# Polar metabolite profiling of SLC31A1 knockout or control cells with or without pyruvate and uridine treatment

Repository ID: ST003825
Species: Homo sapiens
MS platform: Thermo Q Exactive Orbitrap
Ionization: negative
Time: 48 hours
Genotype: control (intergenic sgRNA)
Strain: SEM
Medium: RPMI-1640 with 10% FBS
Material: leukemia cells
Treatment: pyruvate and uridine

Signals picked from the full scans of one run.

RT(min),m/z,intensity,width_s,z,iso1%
2.54,310.003,2.0e5,24,-,-
2.54,123.010,2.0e5,5,-,-
2.54,192.067,1.5e5,26,-,-
2.54,151.001,1.5e5,12,-,-
2.54,173.002,1.4e5,20,-,-
2.54,763.566,9.0e4,14,-,-
2.54,121.998,8.8e4,8,-,-
2.54,411.038,8.7e4,26,-,-
2.57,83.014,7.6e5,37,-,-
2.57,468.953,3.2e5,27,1,17
2.57,168.013,9.2e4,9,-,-
2.57,163.077,8.3e4,51,-,-
2.59,178.984,4.3e5,12,-,-
2.59,128.009,2.1e5,17,-,-
2.59,219.078,1.8e5,25,-,-
2.59,89.027,1.1e5,12,-,-
2.59,366.058,8.6e4,21,-,-
2.61,588.051,8.0e4,27,1,61
2.62,135.002,1.9e5,40,-,-
2.62,247.072,1.8e5,27,-,-
2.62,112.987,1.4e5,11,-,-
2.62,135.945,1.2e5,33,-,-
2.62,87.045,8.1e4,12,-,-
2.62,290.061,7.5e4,24,-,-
2.62,151.040,7.4e4,9,-,-
2.64,180.996,2.4e5,64,-,-
2.64,123.010,2.0e5,6,-,-
2.64,221.022,1.3e5,34,-,-
2.64,73.029,7.3e4,15,-,-
2.67,144.030,3.5e5,28,-,-
2.67,149.002,1.6e5,20,-,-
2.67,222.978,1.4e5,8,-,-
2.67,522.083,1.2e5,34,-,-
2.67,192.999,1.1e5,6,-,-
2.67,173.018,1.1e5,33,-,-
2.67,204.051,1.0e5,23,-,-
2.67,194.006,8.2e4,6,-,-
2.67,112.040,8.1e4,8,-,-
2.67,121.997,7.0e4,6,-,-
2.69,122.995,6.2e5,58,-,-
2.69,533.992,3.5e5,17,1,30
2.69,179.989,3.4e5,61,-,-
2.69,166.985,2.1e5,60,-,-
2.69,211.073,2.0e5,15,-,-
2.69,98.949,1.7e5,9,-,-
2.69,563.020,1.5e5,21,1,42
2.69,135.098,1.4e5,19,-,-
2.69,219.041,1.1e5,18,-,-
2.69,132.013,1.1e5,10,-,-
2.69,297.026,9.7e4,13,-,-
2.69,133.017,9.3e4,7,-,-
2.69,201.982,9.1e4,6,-,-
2.69,114.936,8.3e4,7,-,-
2.69,72.009,7.8e4,9,-,-
2.69,123.902,7.7e4,10,-,-
2.69,408.005,7.3e4,15,-,-
2.69,352.972,6.9e4,9,-,-
2.71,353.049,3.6e5,16,1,24
2.72,195.004,6.8e5,77,1,15
2.72,339.030,4.0e5,24,1,16
2.72,135.062,2.7e5,18,-,-
2.72,181.062,2.6e5,36,-,-
2.72,135.052,2.5e5,8,-,-
2.72,102.002,1.4e5,11,-,-
2.72,112.988,1.1e5,7,-,-
2.72,272.050,1.1e5,21,-,-
2.72,143.035,9.0e4,6,-,-
2.72,399.057,8.4e4,19,-,-
2.72,112.999,7.9e4,14,-,-
2.74,121.029,8.8e5,39,-,-
2.74,101.061,4.3e5,31,-,-
2.74,84.009,2.4e5,34,-,-
2.74,129.031,1.1e5,16,-,-
2.74,111.020,1.1e5,18,-,-
2.74,114.020,1.1e5,15,-,-
2.74,194.006,8.2e4,10,-,-
2.77,87.009,5.3e5,22,-,-
2.77,190.054,2.5e5,21,-,-
2.77,151.001,1.9e5,7,-,-
2.77,548.060,9.1e4,16,-,-
2.77,383.055,7.4e4,6,-,-
2.79,122.003,8.1e5,55,-,-
2.79,98.025,2.6e5,30,-,-
2.79,407.002,2.3e5,27,-,-
2.79,130.051,1.3e5,27,-,-
2.79,135.015,1.2e5,13,-,-
2.79,177.997,1.2e5,9,-,-
2.79,163.985,1.0e5,27,-,-
2.79,176.028,8.8e4,27,-,-
2.79,185.112,8.6e4,7,-,-
2.79,99.045,7.4e4,7,-,-
2.79,236.068,7.1e4,7,-,-
2.82,136.994,1.2e6,88,-,-
2.82,378.989,4.1e5,26,-,-
2.82,137.036,3.3e5,63,-,-
2.82,130.931,2.6e5,30,-,-
2.82,178.928,2.0e5,7,-,-
2.82,135.051,1.9e5,9,-,-
2.82,148.946,1.7e5,15,-,-
2.82,347.035,1.4e5,3,-,-
2.82,125.024,1.3e5,7,-,-
2.82,132.929,1.3e5,24,-,-
2.82,121.998,1.1e5,7,-,-
2.82,198.041,1.1e5,15,-,-
2.82,364.991,9.3e4,7,-,-
2.82,147.986,8.1e4,6,-,-
2.82,244.986,7.8e4,7,-,-
2.82,287.041,7.2e4,19,-,-
2.84,397.947,4.7e5,30,-,-
2.84,253.047,2.8e5,18,-,-
2.84,256.046,1.1e6,28,-,-
2.84,490.881,5.0e5,31,1,24
2.84,179.992,3.9e5,66,-,-
2.84,178.999,3.0e5,55,-,-
2.84,179.046,2.3e5,25,-,-
2.84,124.003,1.8e5,63,-,-
2.84,192.049,1.0e5,13,-,-
2.84,477.036,9.4e4,22,-,-
2.87,116.035,3.6e5,27,-,-
2.87,149.991,2.1e5,61,-,-
2.87,442.933,1.3e5,31,-,-
2.87,166.015,1.1e5,55,-,-
2.87,139.051,9.5e4,7,-,-
2.87,73.029,8.9e4,6,-,-
2.87,287.997,8.9e4,18,-,-
2.87,480.891,7.9e4,16,-,-
2.87,285.025,7.7e4,6,-,-
2.87,379.991,7.5e4,10,-,-
2.89,341.100,9.4e4,38,-,-
2.89,113.024,5.7e5,37,-,-
2.89,209.057,4.9e5,28,-,-
2.89,153.992,2.4e5,7,-,-
2.89,179.004,1.3e5,13,-,-
2.89,223.980,1.2e5,22,-,-
2.89,112.988,1.2e5,10,-,-
2.89,213.982,1.1e5,12,-,-
2.89,415.008,1.1e5,27,-,-
2.92,128.035,7.8e5,170,-,-
2.92,193.062,2.3e5,42,-,-
2.92,321.966,1.6e5,20,-,-
2.92,143.071,1.1e5,45,-,-
2.92,185.112,1.0e5,6,-,-
2.92,117.056,7.5e4,6,-,-
2.94,257.030,3.5e5,21,-,-
2.94,204.981,1.7e5,13,-,-
2.94,135.945,1.1e5,7,-,-
2.94,399.943,9.8e4,4,-,-
2.94,354.029,9.7e4,19,-,-
2.94,311.089,6.9e4,6,-,-
2.97,319.970,1.5e6,24,1,14
2.97,147.030,4.2e5,167,-,-
2.97,448.920,2.1e5,19,-,-
2.97,145.051,1.2e5,12,-,-
2.97,172.958,1.1e5,6,-,-
2.99,290.979,3.9e5,30,-,-
2.99,153.988,1.7e5,6,-,-
2.99,106.996,1.6e5,21,-,-
2.99,121.998,1.4e5,6,-,-
2.99,169.008,1.3e5,13,-,-
2.99,164.035,1.2e5,6,-,-
2.99,243.180,6.9e4,5,-,-
3.01,167.994,1.0e6,22,-,-
3.01,166.999,4.8e5,19,-,-
3.01,85.029,2.6e5,46,-,-
3.01,886.859,2.0e5,16,-,-
3.01,885.556,1.1e5,28,-,-
3.01,224.986,9.1e4,3,-,-
3.01,213.041,8.6e4,12,-,-
3.01,279.045,8.2e4,4,-,-
3.01,229.035,7.5e4,7,-,-
3.04,188.953,1.4e5,6,-,-
3.04,404.930,1.3e5,14,-,-
3.04,257.050,1.1e5,27,-,-
3.04,413.030,9.8e4,10,-,-
3.06,427.157,8.1e4,6,-,-
3.06,400.949,8.0e4,6,-,-
3.06,135.030,1.3e6,19,-,-
3.06,876.869,3.4e5,13,-,-
3.06,165.997,2.9e5,67,-,-
3.06,73.029,1.4e5,7,-,-
3.06,126.020,1.3e5,12,-,-
3.06,131.035,1.1e5,6,-,-
3.06,153.039,1.1e5,9,-,-
3.06,212.002,1.0e5,10,-,-
3.06,142.999,8.4e4,12,-,-
3.09,89.024,1.4e6,16,-,-
3.09,124.991,1.4e6,13,1,17
3.09,117.019,9.3e5,19,-,-
3.09,396.998,9.2e5,20,1,22
3.09,426.907,8.3e5,19,-,-
3.09,426.913,7.8e5,10,-,-
3.09,161.009,6.3e5,18,-,-
3.09,123.008,5.9e5,12,-,-
3.09,855.891,4.8e5,12,-,-
3.09,178.985,4.1e5,25,-,-
3.09,169.014,4.0e5,13,-,-
3.09,71.014,3.3e5,18,-,-
3.09,171.030,2.6e5,16,-,-
3.09,427.172,2.5e5,10,-,-
3.09,118.030,2.1e5,64,-,-
3.09,414.919,1.7e5,20,-,-
3.09,201.982,1.5e5,10,-,-
3.09,154.993,1.2e5,7,-,-
3.09,672.910,1.2e5,15,-,-
3.09,381.981,9.8e4,7,-,-
3.09,413.960,7.7e4,12,-,-
3.11,552.935,1.2e5,11,-,-
3.11,152.971,9.9e5,40,-,-
3.11,123.999,4.1e5,39,-,-
3.11,151.998,3.9e5,22,-,-
3.11,216.933,3.1e5,30,-,-
3.11,186.004,2.2e5,18,-,-
3.11,335.947,2.2e5,3,-,-
3.11,276.981,1.4e5,15,-,-
3.11,163.985,1.2e5,6,-,-
3.11,157.962,1.1e5,9,-,-
3.11,179.046,1.1e5,7,-,-
3.11,291.983,9.9e4,4,-,-
3.11,240.996,9.8e4,4,-,-
3.11,230.962,7.6e4,7,-,-
3.13,368.974,1.2e5,13,-,-
3.14,151.963,7.8e5,31,-,-
3.14,109.041,2.4e5,72,-,-
3.14,275.987,2.4e5,16,-,-
3.14,87.045,2.2e5,16,-,-
3.14,127.976,1.9e5,15,-,-
3.14,109.987,1.3e5,13,-,-
3.14,262.961,1.1e5,9,-,-
3.14,341.958,9.9e4,9,-,-
3.14,299.041,9.9e4,9,-,-
3.16,854.889,1.3e6,15,-,-
3.16,426.968,9.6e5,15,-,-
3.16,339.961,8.4e5,35,-,-
3.16,139.963,4.8e5,19,-,-
3.16,856.886,4.2e5,12,-,-
3.16,179.001,4.2e5,6,-,-
3.16,149.001,3.9e5,7,-,-
3.16,106.996,3.3e5,10,-,-
3.16,148.023,2.7e5,54,-,-
3.16,92.014,2.7e5,9,-,-
3.16,200.956,2.5e5,19,-,-
3.16,106.736,2.2e5,18,-,-
3.16,325.020,1.5e5,9,-,-
3.16,121.998,1.2e5,12,-,-
3.18,426.891,4.9e5,18,-,-
3.19,128.964,9.1e5,27,-,-
3.19,154.015,5.0e5,24,-,-
3.19,181.991,3.0e5,66,-,-
3.19,291.949,2.3e5,10,-,-
3.19,178.929,1.9e5,9,-,-
3.21,154.994,3.7e5,10,-,-
3.21,126.990,2.5e5,9,-,-
3.21,293.953,2.0e5,7,-,-
3.21,431.934,1.2e5,15,-,-
3.24,274.984,1.3e6,25,-,-
3.24,150.986,5.6e5,24,-,-
3.24,384.943,4.0e5,19,-,-
3.24,82.996,3.7e5,9,-,-
3.26,294.960,1.2e6,34,-,-
3.26,155.976,5.3e5,4,-,-
3.26,133.041,2.6e5,7,-,-
3.26,427.169,2.4e5,7,-,-
3.29,293.967,1.2e6,40,-,-
3.29,87.884,1.0e6,10,-,-
3.29,824.911,8.7e5,21,-,-
3.31,73.029,9.3e5,7,-,-
3.31,187.960,5.0e5,12,-,-
3.31,229.954,3.9e5,15,-,-
3.33,618.958,1.5e6,12,-,-
3.33,520.963,8.5e5,12,-,-
3.33,823.916,1.4e6,26,-,-
3.33,130.023,1.0e6,12,-,-
3.33,230.947,8.2e5,22,-,-
3.33,212.965,7.5e5,6,-,-
3.33,80.965,6.8e5,151,-,-
3.33,156.966,6.0e5,19,-,-
3.33,108.003,6.0e5,7,-,-
3.33,234.985,5.9e5,7,-,-
3.33,87.996,5.0e5,7,-,-
3.35,383.951,3.8e5,9,-,-
3.36,167.989,8.7e5,27,-,-
3.36,416.946,7.2e5,6,-,-
3.36,178.996,6.3e5,7,-,-
3.36,114.968,5.1e5,25,-,-
3.36,155.963,4.7e5,12,-,-
3.38,99.009,1.5e6,19,-,-
3.38,175.486,1.2e6,9,-,-
3.38,302.966,7.3e5,8,-,-
3.38,189.979,5.7e5,6,-,-
3.38,228.997,3.8e5,4,-,-
3.40,277.991,1.4e6,18,-,-
3.40,307.023,9.3e5,7,-,-
3.40,430.930,7.7e5,28,-,-
3.40,307.014,6.0e5,7,-,-
3.41,153.988,1.2e6,7,-,-
3.41,123.009,1.1e6,25,-,-
3.41,307.127,4.9e5,8,-,-
3.43,135.030,7.8e5,6,-,-
3.46,170.958,1.3e6,31,-,-
3.46,261.959,7.7e5,26,-,-
3.46,153.946,5.3e5,6,-,-
3.48,261.974,1.3e6,6,-,-
3.48,138.942,6.9e5,6,-,-
3.48,306.842,6.4e5,13,-,-
3.50,394.878,7.7e5,6,-,-
3.51,259.971,1.2e6,18,-,-
3.51,156.001,7.3e5,10,-,-
3.51,302.015,6.7e5,9,-,-
3.53,153.988,1.5e6,6,-,-
3.53,230.996,7.9e5,6,-,-
3.53,235.977,7.6e5,10,-,-
3.53,155.963,6.0e5,7,-,-
3.55,260.970,7.6e5,6,-,-
3.55,167.988,7.3e5,12,-,-
3.55,76.748,5.2e5,10,-,-
3.58,197.977,1.3e6,18,-,-
3.58,185.961,1.2e6,10,-,-
3.62,395.914,1.3e6,13,-,-
3.62,395.925,8.6e5,13,-,-
3.63,123.009,1.3e6,6,-,-
3.65,156.001,1.0e6,6,-,-
3.65,339.962,6.6e5,9,-,-
3.68,173.007,1.2e6,7,-,-
3.68,228.997,1.0e6,6,-,-
3.70,307.129,8.4e5,16,-,-
3.70,243.988,9.1e5,18,-,-
3.73,189.979,1.4e6,16,-,-
3.73,259.096,8.7e5,7,-,-
3.77,258.955,7.2e5,9,-,-
3.78,136.994,1.1e6,7,-,-
3.78,310.977,9.2e5,15,-,-
3.78,76.748,8.6e5,12,-,-
3.80,230.995,1.2e6,10,-,-
3.80,88.106,1.1e6,16,-,-
3.80,147.020,9.7e5,7,-,-
3.80,228.997,9.4e5,7,-,-
3.82,138.943,1.2e6,13,-,-
3.82,306.844,9.5e5,13,-,-
3.84,261.229,4.8e5,10,-,-
3.85,140.051,1.4e6,7,-,-
3.87,202.014,9.0e5,7,-,-
3.89,306.850,5.1e5,6,-,-
3.90,241.974,1.2e6,12,-,-
3.90,228.008,1.2e6,12,-,-
3.90,227.012,6.7e5,4,-,-
3.92,307.129,8.6e5,9,-,-
3.92,80.965,1.4e6,9,-,-
3.92,194.011,1.3e6,10,-,-
3.92,302.015,1.0e6,22,-,-
3.94,307.014,1.4e6,12,-,-
3.95,173.007,1.4e6,9,-,-
3.95,257.863,1.3e6,11,-,-
3.95,180.988,1.0e6,9,-,-
3.95,151.994,8.6e5,6,-,-
3.97,189.979,1.4e6,9,-,-
3.97,139.030,1.2e6,7,-,-
3.97,261.989,1.1e6,6,-,-
3.97,293.967,7.2e5,9,-,-
3.99,261.008,8.9e5,6,-,-
4.00,176.018,1.5e6,7,-,-
4.02,261.011,4.2e5,6,-,-
4.02,138.942,1.1e6,9,-,-
4.05,229.894,1.0e6,6,-,-
4.05,307.134,8.7e5,4,-,-
4.07,228.997,1.2e6,6,-,-
4.07,178.988,1.1e6,6,-,-
4.07,275.013,9.7e5,9,-,-
4.12,235.978,1.4e6,12,-,-
4.12,173.007,1.4e6,7,-,-
4.14,310.977,1.1e6,13,-,-
4.17,88.107,1.5e6,21,-,-
4.17,151.994,1.2e6,6,-,-
4.17,306.839,9.8e5,6,-,-
4.19,399.968,6.9e5,6,-,-
4.22,275.013,1.1e6,6,-,-
4.24,138.942,1.2e6,6,-,-
4.24,382.947,9.4e5,10,-,-
4.27,263.973,1.1e6,24,-,-
4.27,140.050,8.2e5,6,-,-
4.29,227.012,9.8e5,6,-,-
4.29,228.997,8.9e5,6,-,-
4.34,80.965,1.3e6,6,-,-
4.34,153.946,1.2e6,7,-,-
4.37,181.992,1.2e6,7,-,-
4.38,259.013,1.3e6,10,-,-
4.39,302.015,1.4e6,7,-,-
4.41,289.981,6.2e5,6,-,-
4.46,307.128,1.4e6,44,-,-
4.46,76.748,1.2e6,31,-,-
4.49,140.051,1.2e6,7,-,-
4.51,175.976,1.4e6,6,-,-
4.51,795.939,1.4e6,6,-,-
4.54,263.973,1.3e6,7,-,-
4.54,257.930,1.2e6,6,-,-
4.54,618.957,9.3e5,6,-,-
4.56,259.955,1.2e6,6,-,-
4.64,286.971,1.1e6,6,-,-
4.64,399.960,9.3e5,4,-,-
4.66,76.748,1.2e6,10,-,-
4.69,197.006,1.2e6,6,-,-
